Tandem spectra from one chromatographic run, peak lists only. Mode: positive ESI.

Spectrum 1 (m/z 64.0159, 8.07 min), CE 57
52.3758 999
56.8802 946
61.0479 927
55.1227 899
52.4716 894
52.9761 857
61.9536 855
52.3593 834
57.1931 830
52.7600 811
60.5002 795
62.0719 785
54.2974 777
61.5667 773
58.3317 751
54.7437 750
54.8816 746
52.4118 735
52.3003 727

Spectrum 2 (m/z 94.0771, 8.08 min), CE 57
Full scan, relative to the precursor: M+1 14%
94.0769 999
53.2062 228
74.3614 214

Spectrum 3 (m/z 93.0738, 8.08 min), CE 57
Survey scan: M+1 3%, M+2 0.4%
93.0738 999
75.7902 48
72.7190 43
51.8954 38

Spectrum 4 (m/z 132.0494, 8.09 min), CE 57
90.0550 999
87.0554 46
114.0661 23

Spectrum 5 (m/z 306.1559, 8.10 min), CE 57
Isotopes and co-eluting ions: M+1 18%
93.0739 999
209.0900 127
74.4579 76
62.6437 71
85.7074 67
59.3367 58

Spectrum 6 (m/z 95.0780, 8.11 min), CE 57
95.0780 999
53.0387 493

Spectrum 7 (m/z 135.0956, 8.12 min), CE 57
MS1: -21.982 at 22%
93.0739 999
135.0957 581
55.9796 133
61.0529 130
96.9385 119

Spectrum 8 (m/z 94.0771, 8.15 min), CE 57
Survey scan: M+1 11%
94.0771 999
77.2621 519
50.9315 484

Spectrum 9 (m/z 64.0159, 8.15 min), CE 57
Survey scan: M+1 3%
57.8336 999
51.7442 889

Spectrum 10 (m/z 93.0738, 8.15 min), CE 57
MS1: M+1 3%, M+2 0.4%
93.0740 999
72.6828 312
53.9972 255

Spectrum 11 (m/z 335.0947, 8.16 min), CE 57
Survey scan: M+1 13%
335.0944 999
70.0651 36
86.0964 17
129.1024 17
203.0523 17
260.1744 15

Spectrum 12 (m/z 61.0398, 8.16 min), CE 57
61.0398 999
56.0099 26

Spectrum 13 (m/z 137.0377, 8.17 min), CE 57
137.0377 999
109.0755 500
69.9979 462

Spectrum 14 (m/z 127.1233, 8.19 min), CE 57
127.1233 999
61.0841 759
62.0920 520
105.1105 310
96.0772 222
60.0778 159
89.1152 126
107.1263 103

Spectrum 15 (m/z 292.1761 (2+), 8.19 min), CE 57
70.0652 999
292.1765 264
84.0808 198
357.2500 112
199.1078 105
161.1290 74
144.1019 64
72.0809 56
129.1024 54
227.1034 53
84.0447 36
356.6690 32
104.3327 31
259.8783 30
179.3996 28
151.7701 28
110.3490 27
104.9084 27
280.0718 27
51.7844 26
62.1869 25
189.9621 25

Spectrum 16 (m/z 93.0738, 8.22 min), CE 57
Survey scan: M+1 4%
93.0736 999
68.4876 187
71.1403 177
50.1357 174
87.4447 172

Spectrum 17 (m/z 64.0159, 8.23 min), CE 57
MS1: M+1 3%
51.7779 999
51.4185 966
59.2349 952
56.6236 943
61.4644 930
52.8889 907
61.5525 892
53.5074 878
54.3406 865
52.9298 849
51.2758 829
58.9121 804
54.5645 802
53.8134 795
57.0759 787
50.3720 771
53.0882 769
60.0220 766
53.0791 741
58.0239 691

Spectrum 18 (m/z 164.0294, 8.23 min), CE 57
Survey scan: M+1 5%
62.9819 999
120.0032 783
164.0295 639
147.1347 36
128.0661 30
63.9274 26

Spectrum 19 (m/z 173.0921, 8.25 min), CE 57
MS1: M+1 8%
70.0652 999
173.0921 141

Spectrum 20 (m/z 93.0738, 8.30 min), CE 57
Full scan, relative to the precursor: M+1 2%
93.0738 999
88.7384 488
83.9386 473
81.3089 391
74.5559 356
52.1439 346
55.7962 319

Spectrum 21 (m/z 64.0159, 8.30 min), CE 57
59.8255 999
50.7540 872
62.1531 858
56.2851 855
58.9513 843
50.2791 842
62.0854 794
59.7358 776
51.4664 757
58.3115 747
60.8167 733
54.3359 714
61.7775 702
57.9431 700
61.8405 686
61.3426 682
59.6550 663
56.9479 654
55.3810 640
56.1695 640

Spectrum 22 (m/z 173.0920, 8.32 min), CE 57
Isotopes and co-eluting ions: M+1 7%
70.0652 999
173.0921 127

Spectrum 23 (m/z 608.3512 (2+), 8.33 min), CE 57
608.3510 999
84.0444 543
101.0710 152
120.0808 91
114.0548 73
129.0654 66
240.0971 51
203.1498 35
115.0863 28
103.0540 23
146.0925 20
1170.6332 17
112.0871 16
190.0976 16
158.0918 15
170.6931 15
128.0815 15
259.1553 15
131.3314 14
728.3604 14
154.6927 14
252.6520 14

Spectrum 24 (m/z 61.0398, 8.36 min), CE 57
61.0398 999
58.0913 29
52.8890 22

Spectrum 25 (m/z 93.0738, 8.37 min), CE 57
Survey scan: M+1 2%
93.0735 999
86.1225 259
60.9903 244
53.5564 231

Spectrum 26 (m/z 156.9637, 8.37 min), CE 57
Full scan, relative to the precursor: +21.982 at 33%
58.0654 999
124.9374 650
140.1433 579
156.9634 127

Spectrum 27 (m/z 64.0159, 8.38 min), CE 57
50.5147 999
50.8428 924
53.3962 904
62.0834 904
57.3367 869
50.8026 860
60.1641 847
57.3706 840
52.7597 817
55.5752 757
55.1781 747
50.9891 745
51.5539 737
53.0892 716
60.6976 710
53.8434 699
56.7563 684

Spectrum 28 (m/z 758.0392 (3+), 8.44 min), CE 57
758.0392 999
235.1075 91
174.0584 90
289.0851 51
976.9697 35
976.4728 34
186.1239 32
221.7434 26
436.1503 25
205.0965 23
733.0309 22
669.8796 20
977.4680 20
732.6920 19
189.1238 19
545.3875 19
186.0875 18
868.9368 18
688.9940 18
237.8295 18
453.5519 17
165.5145 16

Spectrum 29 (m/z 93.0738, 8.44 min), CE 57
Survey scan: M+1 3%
93.0741 999
57.0426 338
81.8987 334
59.0378 330
66.0031 292
69.9614 281
72.0090 278
65.9393 253

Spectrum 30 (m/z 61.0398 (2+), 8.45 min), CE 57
61.0398 999
81.2393 25
86.1136 25
95.2232 24
54.5459 23
53.5469 21

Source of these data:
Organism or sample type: Homo sapiens
Acquired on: Thermo Q Exactive HF hybrid Orbitrap
Sample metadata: material: A549 cells; treatment: mock infection (DMEM only); strain: A549; time: 4 days; genotype: Human
Title: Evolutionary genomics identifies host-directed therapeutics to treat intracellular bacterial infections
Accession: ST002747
